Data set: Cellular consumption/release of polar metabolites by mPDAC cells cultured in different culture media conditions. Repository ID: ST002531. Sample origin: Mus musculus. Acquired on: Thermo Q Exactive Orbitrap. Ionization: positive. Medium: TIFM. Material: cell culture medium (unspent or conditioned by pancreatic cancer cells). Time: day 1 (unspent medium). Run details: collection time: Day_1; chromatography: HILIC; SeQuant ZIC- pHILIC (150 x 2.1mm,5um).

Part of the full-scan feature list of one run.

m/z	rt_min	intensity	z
250.888	1.88	4.3e5	-
656.584	1.88	4.3e5	-
479.321	1.88	4.1e5	-
144.157	1.88	3.8e5	-
411.562	1.88	3.7e5	-
136.105	1.88	3.7e5	-
119.329	1.88	3.7e5	-
660.670	1.88	3.6e5	-
227.562	1.88	3.5e5	-
128.709	1.88	3.4e5	-
767.652	1.88	3.4e5	-
271.362	1.88	3.3e5	-
264.964	1.88	3.2e5	-
92.304	1.88	3.1e5	-
72.699	1.88	2.6e5	-
436.310	1.90	7.8e5	-
638.014	1.90	7.2e5	-
731.620	1.90	6.9e5	-
502.318	1.90	6.5e5	-
333.301	1.90	6.0e5	-
795.774	1.90	5.6e5	-
244.191	1.90	5.6e5	-
88.519	1.90	5.6e5	-
865.329	1.90	5.5e5	-
748.596	1.90	5.5e5	-
421.286	1.90	5.0e5	-
604.444	1.90	5.0e5	-
751.622	1.90	4.8e5	-
294.448	1.90	4.8e5	-
486.422	1.90	4.7e5	-
373.312	1.90	4.7e5	-
458.324	1.90	4.6e5	2
784.724	1.90	4.4e5	-
506.435	1.90	3.8e5	-
197.556	1.90	3.7e5	-
395.816	1.90	3.7e5	-
250.891	1.90	3.5e5	-
211.764	1.90	3.4e5	-
90.412	1.90	3.4e5	-
109.809	1.90	3.3e5	-
104.427	1.90	3.3e5	-
90.188	1.90	3.2e5	-
191.675	1.90	3.1e5	-
116.020	1.90	2.9e5	-
152.033	1.90	2.6e5	-
638.027	1.92	8.8e5	-
811.562	1.92	8.6e5	-
364.343	1.92	7.4e5	-
907.261	1.92	7.1e5	-
523.465	1.92	6.8e5	-
786.701	1.92	6.7e5	-
793.663	1.92	6.3e5	-
159.444	1.92	5.4e5	-
784.585	1.92	5.4e5	-
783.574	1.92	5.4e5	-
92.079	1.92	5.3e5	-
806.570	1.92	5.2e5	-
216.328	1.92	4.4e5	-
732.554	1.92	4.3e5	-
116.010	1.92	4.2e5	-
468.391	1.92	3.6e5	-
80.151	1.92	3.5e5	-
728.622	1.92	3.4e5	-
463.456	1.92	3.2e5	-
119.085	1.92	3.2e5	-
89.217	1.92	3.0e5	-
85.223	1.92	3.0e5	-
184.731	1.92	3.0e5	-
173.116	1.92	2.8e5	-
108.151	1.92	2.8e5	-
116.005	1.92	2.7e5	-
74.852	1.92	2.7e5	-
320.317	1.94	9.4e5	-
402.339	1.94	7.1e5	-
392.338	1.94	7.0e5	-
858.771	1.94	6.8e5	-
819.677	1.94	6.5e5	-
897.721	1.94	6.2e5	-
753.781	1.94	6.1e5	-
758.570	1.94	5.9e5	-
449.186	1.94	5.9e5	-
335.028	1.94	5.3e5	-
729.590	1.94	5.1e5	1
761.651	1.94	5.0e5	-
408.369	1.94	4.5e5	-
558.510	1.94	4.4e5	-
91.520	1.94	4.3e5	-
570.459	1.94	4.2e5	-
421.318	1.94	4.0e5	-
384.584	1.94	3.8e5	-
662.495	1.94	3.7e5	-
560.417	1.94	3.7e5	-
221.040	1.94	3.6e5	-
176.484	1.94	3.3e5	-
168.776	1.94	3.3e5	-
256.783	1.94	3.2e5	-
360.176	1.94	3.1e5	-
287.221	1.94	3.0e5	-
141.668	1.94	2.9e5	-
237.907	1.94	2.7e5	-
